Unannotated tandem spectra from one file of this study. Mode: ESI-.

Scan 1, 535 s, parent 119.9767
m/z  RA
59.0119  0.16
60.0174  0.26
79.9548  1.00

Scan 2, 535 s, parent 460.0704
m/z  RA
79.9560  0.07
119.9717  1.00
124.0052  0.09

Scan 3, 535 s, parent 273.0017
m/z  RA
79.9553  0.10
81.9561  0.19
124.0073  1.00
126.0074  0.77

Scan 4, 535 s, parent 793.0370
m/z  RA
208.9814  0.07
271.0088  0.17
274.0058  0.07
418.0031  0.91
543.0058  1.00

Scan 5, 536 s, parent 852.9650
m/z  RA
146.9618  0.17
270.9973  1.00
395.9928  0.20
411.9755  0.60
523.9489  0.17
542.9861  0.40
558.9381  0.20
558.9613  1.00
559.0011  0.60
564.9846  0.40
643.9335  0.17
705.9656  0.60
727.9377  0.20
727.9718  1.00
792.8889  0.17

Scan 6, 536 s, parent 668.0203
m/z  RA
124.0100  0.09
271.0006  1.00
372.9981  0.04
413.9849  0.04
418.0083  0.28
497.1414  0.04

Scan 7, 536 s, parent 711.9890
m/z  RA
79.9559  0.03
124.0017  0.16
271.0008  1.00
417.9927  0.05
564.9721  0.03

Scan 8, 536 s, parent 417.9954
m/z  RA
61.9898  0.06
124.0022  1.00
270.9973  0.09

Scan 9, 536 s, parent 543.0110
m/z  RA
124.0038  0.55
270.9973  1.00
395.9984  0.13

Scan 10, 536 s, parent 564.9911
m/z  RA
108.0773  0.02
124.0020  0.54
206.0102  0.02
241.0687  0.02
267.9750  0.03
271.0014  1.00
438.9515  0.02

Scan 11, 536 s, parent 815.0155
m/z  RA
124.0006  0.04
270.9902  0.04
271.0018  0.21
395.9869  0.04
542.9923  0.04
564.9875  1.00
671.1078  0.04
690.0007  0.09
755.4159  0.04

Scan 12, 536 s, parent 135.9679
m/z  RA
65.9983  0.07
79.9548  1.00
118.9673  0.15
